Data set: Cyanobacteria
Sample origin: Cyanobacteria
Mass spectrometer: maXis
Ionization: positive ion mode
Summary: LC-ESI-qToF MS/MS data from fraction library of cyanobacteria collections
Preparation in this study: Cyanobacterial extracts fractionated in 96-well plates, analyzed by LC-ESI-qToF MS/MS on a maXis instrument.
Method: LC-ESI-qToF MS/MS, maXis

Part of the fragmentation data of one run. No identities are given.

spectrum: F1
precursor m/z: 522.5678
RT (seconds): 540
323.226:100 262.917:98 411.801:93 385.216:91 481.334:91 279.114:88 429.784:88 418.699:81
381.250:80 175.914:78 452.282:78 194.008:76 249.918:76 270.313:76

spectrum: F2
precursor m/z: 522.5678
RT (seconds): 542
148.868:100 139.026:95 277.179:93 270.321:78 464.223:76 396.826:75 292.879:71 507.943:71
311.340:69 508.419:66 235.126:64 320.858:63 383.281:63 500.475:63

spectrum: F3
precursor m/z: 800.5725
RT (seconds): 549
184.074:100 185.073:12 797.508:11 798.525:10 632.486:7 141.170:7 341.250:6 379.255:6
199.120:6 427.212:6 667.070:6 623.813:6 509.891:5 277.179:5

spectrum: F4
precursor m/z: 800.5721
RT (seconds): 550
184.074:100 226.959:13 185.072:7 547.200:6 797.535:6 798.527:6 185.138:6 731.483:6
137.134:5 164.965:5 87.042:5 229.206:5 184.043:5 637.604:5

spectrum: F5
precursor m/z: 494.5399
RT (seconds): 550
270.314:100 491.330:59 459.296:49 314.847:47 288.921:46 287.985:44 336.908:43 492.559:41
419.306:40 226.954:39 293.165:39 380.857:39 242.278:38 356.902:38

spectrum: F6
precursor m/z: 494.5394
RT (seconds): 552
288.932:100 463.354:48 381.235:44 472.381:42 337.215:38 377.359:38 287.131:37 331.190:37
242.288:34 335.281:34 337.807:34 362.916:34 492.260:34 239.782:34

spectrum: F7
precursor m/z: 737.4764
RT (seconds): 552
735.491:100 298.874:52 427.221:50 287.155:48 475.805:48 451.355:46 602.759:46 667.765:46
409.466:45 135.047:43 359.226:42 377.362:41 430.895:41 495.563:41

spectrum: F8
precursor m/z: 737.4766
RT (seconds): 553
735.479:100 596.823:88 708.471:86 653.768:69 708.961:58 177.127:54 646.314:54 272.938:53
301.229:53 456.903:52 485.509:51 200.945:49 269.869:49 332.121:49

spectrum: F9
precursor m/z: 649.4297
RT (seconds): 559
630.484:100 302.830:92 226.955:88 288.932:81 226.907:76 144.067:74 430.922:71 291.189:68
513.729:68 294.210:67 362.922:65 356.852:64 381.293:64 466.306:64

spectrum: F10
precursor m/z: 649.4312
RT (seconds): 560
647.417:100 449.176:77 603.194:76 444.804:75 647.910:75 158.963:70 155.075:69 168.923:68
263.130:68 456.222:62 335.281:61 381.802:61 295.156:59 315.851:58

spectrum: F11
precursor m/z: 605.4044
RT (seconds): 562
603.402:100 569.890:78 307.150:73 109.063:70 262.188:70 183.089:65 142.935:63 200.956:63
505.126:62 522.612:62 253.106:61 253.166:57 473.355:57 489.833:57

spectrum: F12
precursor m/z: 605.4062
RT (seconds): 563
336.937:100 513.300:93 172.062:71 488.350:71 141.075:70 541.294:69 280.989:67 352.796:66
558.836:66 598.491:66 207.102:64 226.956:64 549.027:64 493.341:63

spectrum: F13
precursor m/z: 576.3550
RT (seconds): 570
574.402:100 419.156:79 226.956:78 165.081:52 495.258:50 166.087:49 371.094:49 556.810:49
399.177:48 442.862:48 374.353:47 557.341:47 573.831:47 573.899:47

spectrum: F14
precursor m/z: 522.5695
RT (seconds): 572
520.571:100 519.405:59 320.864:52 220.936:46 163.074:43 223.143:42 294.947:40 255.070:39
389.852:39 465.524:38 210.138:37 387.466:37 432.889:37 498.492:37

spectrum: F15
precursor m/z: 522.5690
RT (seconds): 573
320.863:100 184.889:93 520.593:76 277.143:74 507.491:68 207.119:61 282.275:60 306.903:55
262.104:54 388.842:53 456.843:53 364.430:52 166.082:51 519.390:51

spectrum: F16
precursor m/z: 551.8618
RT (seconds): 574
254.144:100 226.961:92 358.271:90 120.087:77 511.012:77 514.369:74 417.743:72 228.102:64
543.389:62 414.864:61 484.860:59 549.340:59 277.136:57 280.293:57

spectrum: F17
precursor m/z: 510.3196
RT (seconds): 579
508.579:100 166.085:17 185.133:17 221.140:17 146.093:16 310.133:16 285.834:15 507.583:15
308.894:15 330.249:15 336.167:15 507.876:15 373.722:14 356.905:13

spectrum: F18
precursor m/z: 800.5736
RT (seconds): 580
184.073:100 466.539:17 185.079:16 797.502:13 441.251:11 226.953:10 349.651:9 265.959:9
797.551:9 643.911:9 184.130:9 253.885:8 470.199:8 158.968:8

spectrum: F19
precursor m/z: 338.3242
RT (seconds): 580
256.263:100 257.267:22 291.267:18 323.229:17 228.237:16 322.193:16 198.183:15 102.096:15
159.028:15 127.111:14 129.012:14 298.323:14 252.865:13 186.182:13

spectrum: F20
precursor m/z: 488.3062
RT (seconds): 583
486.344:100 485.345:98 419.067:95 486.760:82 453.286:77 378.818:71 226.951:69 449.176:68
485.378:65 133.086:63 146.122:63 245.115:63 135.054:61 284.900:61

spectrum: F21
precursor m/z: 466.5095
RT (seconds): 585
382.230:100 258.111:89 232.122:81 380.260:80 334.865:79 194.927:77 302.906:76 222.094:71
412.419:71 447.368:70 464.790:69 262.927:67 442.800:67 463.773:64

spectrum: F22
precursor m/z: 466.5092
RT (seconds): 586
242.283:100 188.097:74 333.828:71 237.142:67 383.246:66 406.186:65 353.263:58 187.221:54
285.787:54 455.309:54 464.281:54 424.043:53 285.357:52 400.239:52

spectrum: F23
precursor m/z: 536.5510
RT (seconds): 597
495.300:100 496.302:34 497.306:13 264.925:8 232.943:6 284.957:5 268.951:5 287.145:5
256.920:5 419.184:5 96.987:5 336.934:5 243.147:4 401.810:4

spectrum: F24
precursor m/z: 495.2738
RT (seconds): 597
226.953:100 492.547:50 158.967:33 493.560:26 119.092:26 459.801:25 287.175:25 466.813:25
293.998:24 294.315:22 408.878:22 436.490:21 181.051:21 311.186:21

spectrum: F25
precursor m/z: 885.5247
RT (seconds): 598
495.301:100 413.265:49 494.561:32 496.307:21 495.566:21 410.480:16 158.968:10 497.321:10
301.222:9 496.557:8 523.610:7 832.245:7 415.277:7 446.270:7

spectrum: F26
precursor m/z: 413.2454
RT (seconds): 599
109.101:100 410.474:76 411.480:62 301.137:23 289.219:19 411.110:18 376.211:18 404.171:17
209.080:16 295.104:16 329.927:16 110.104:15 391.216:15 411.296:15

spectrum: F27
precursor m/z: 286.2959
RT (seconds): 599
209.198:100 282.011:84 284.331:80 284.297:79 97.091:56 267.031:56 168.034:53 245.882:52
156.899:51 158.018:51 159.013:51 69.888:49 220.933:49 183.205:48

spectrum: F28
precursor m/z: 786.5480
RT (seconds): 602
184.071:100 279.088:96 226.953:79 784.506:69 678.434:65 784.557:64 335.055:62 677.420:59
617.397:56 631.563:52 672.479:47 195.001:47 730.528:47 674.456:41

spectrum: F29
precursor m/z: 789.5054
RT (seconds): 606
184.074:100 279.087:74 786.581:68 226.953:61 729.525:55 730.531:45 678.426:39 631.576:39
673.461:38 297.095:36 787.594:33 198.975:33 677.427:30 261.080:28

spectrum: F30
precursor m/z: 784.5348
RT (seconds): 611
184.070:100 226.955:73 617.400:67 729.521:53 279.087:47 297.102:34 673.471:29 261.083:27
206.987:26 190.095:23 737.579:23 677.420:22 205.092:21 278.975:21
